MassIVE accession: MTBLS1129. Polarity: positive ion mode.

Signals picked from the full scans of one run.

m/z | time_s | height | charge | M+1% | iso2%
360.361 | 410 | 2.0e4 | 1 | 26 | -
507.267 | 410 | 5.7e3 | - | - | -
474.293 | 411 | 2.4e4 | 1 | 23 | -
313.272 | 411 | 8.8e3 | 1 | 19 | -
523.232 | 411 | 6.0e3 | - | - | -
245.635 | 411 | 2.1e4 | 2 | 25 | -
452.530 | 411 | 1.1e4 | - | - | -
490.260 | 411 | 1.1e4 | - | - | -
447.217 | 411 | 9.7e3 | 1 | 24 | -
428.584 | 411 | 2.9e4 | 1 | 8 | -
450.355 | 411 | 1.5e4 | 1 | 25 | -
574.386 | 411 | 9.7e3 | 1 | 37 | -
324.290 | 412 | 8.1e3 | 1 | 17 | -
346.270 | 412 | 7.3e3 | 1 | 23 | -
496.373 | 412 | 8.2e3 | - | - | -
494.357 | 412 | 9.2e3 | 1 | 24 | -
480.307 | 413 | 7.2e3 | - | - | -
504.304 | 413 | 3.2e4 | 1 | 22 | -
260.638 | 413 | 2.9e4 | - | - | -
520.274 | 413 | 1.4e4 | - | - | -
477.230 | 413 | 1.0e4 | - | - | -
330.244 | 414 | 5.6e3 | - | - | -
546.353 | 414 | 4.5e4 | 1 | 24 | 5
104.106 | 415 | 4.1e4 | 1 | 5 | -
281.662 | 415 | 3.9e4 | - | - | -
490.330 | 415 | 1.1e4 | 1 | 27 | -
608.323 | 415 | 9.8e3 | 1 | 37 | -
524.607 | 415 | 9.8e3 | - | - | -
494.318 | 415 | 5.3e3 | - | - | -
255.945 | 415 | 5.9e3 | - | - | -
312.361 | 416 | 9.2e3 | - | - | -
185.114 | 416 | 7.1e3 | - | - | -
400.377 | 416 | 1.2e4 | 1 | 27 | -
225.911 | 417 | 1.0e4 | - | - | -
665.465 | 417 | 6.1e3 | - | - | -
478.326 | 418 | 1.2e4 | 1 | 24 | -
627.533 | 418 | 7.1e3 | - | - | -
309.204 | 418 | 5.9e3 | - | - | -
217.104 | 418 | 7.2e3 | - | - | -
508.339 | 419 | 7.2e3 | 1 | 22 | -
285.241 | 420 | 1.7e4 | - | - | -
387.205 | 420 | 8.3e3 | - | - | -
665.462 | 420 | 5.8e3 | - | - | -
480.402 | 420 | 1.4e4 | 1 | 31 | -
425.426 | 420 | 7.7e3 | - | - | -
628.381 | 420 | 6.5e3 | 1 | 27 | -
198.940 | 421 | 1.6e4 | - | - | -
101.950 | 421 | 1.2e4 | - | - | -
338.342 | 421 | 9.7e3 | - | - | -
151.034 | 421 | 7.7e3 | - | - | -
280.097 | 421 | 6.9e3 | - | - | -
572.370 | 421 | 1.8e4 | 1 | 22 | -
782.561 | 421 | 1.4e4 | 1 | 40 | 24
448.289 | 421 | 1.2e4 | - | - | -
588.256 | 421 | 8.1e3 | - | - | -
302.615 | 421 | 7.7e3 | - | - | -
583.267 | 421 | 7.5e3 | - | - | -
780.549 | 421 | 7.3e3 | - | - | -
411.762 | 421 | 7.1e3 | 2 | 40 | -
808.582 | 421 | 5.8e3 | - | - | -
403.233 | 421 | 5.6e3 | - | - | -
538.244 | 421 | 3.5e4 | 1 | 23 | 38
269.643 | 421 | 3.1e4 | 2 | 28 | -
518.255 | 421 | 1.9e4 | - | - | -
261.650 | 421 | 1.5e4 | 2 | 30 | -
550.385 | 421 | 1.4e4 | 1 | 32 | -
520.772 | 421 | 1.2e4 | 1 | 20 | -
529.256 | 421 | 9.4e3 | 2 | 62 | -
271.980 | 421 | 6.9e3 | - | - | -
512.779 | 421 | 6.3e3 | 2 | 55 | -
279.612 | 421 | 5.8e3 | - | - | -
600.466 | 421 | 5.4e3 | - | - | -
461.265 | 422 | 5.0e4 | 1 | 20 | 5
310.309 | 422 | 4.5e4 | 1 | 21 | -
504.533 | 422 | 3.6e4 | - | - | -
464.532 | 422 | 2.9e4 | - | - | -
483.999 | 422 | 2.5e4 | - | - | -
273.163 | 422 | 1.9e4 | - | - | -
493.811 | 422 | 1.4e4 | 2 | 74 | -
500.244 | 422 | 1.4e4 | - | - | -
760.926 | 422 | 1.3e4 | 2 | 78 | -
290.138 | 422 | 1.1e4 | - | - | -
512.283 | 422 | 1.0e4 | 2 | 69 | -
758.567 | 422 | 6.6e3 | - | - | -
459.219 | 422 | 6.1e3 | - | - | -
958.539 | 422 | 6.1e3 | 1 | 49 | -
963.636 | 422 | 5.3e4 | 1 | 45 | 12
985.612 | 422 | 1.9e4 | 1 | 60 | 24
421.270 | 422 | 1.2e4 | 1 | 25 | -
252.649 | 422 | 8.3e3 | - | - | -
940.533 | 422 | 6.1e3 | 1 | 50 | -
487.914 | 422 | 5.5e3 | - | - | -
503.286 | 422 | 5.4e3 | 2 | 36 | -
781.951 | 422 | 9.8e3 | 2 | 71 | -
514.333 | 423 | 3.0e4 | 2 | 61 | -
531.308 | 423 | 1.6e4 | 2 | 51 | -
500.799 | 423 | 7.0e3 | - | - | -
184.072 | 423 | 1.6e4 | - | - | -
528.918 | 423 | 1.2e4 | - | - | -
541.291 | 423 | 1.1e4 | 2 | 52 | -
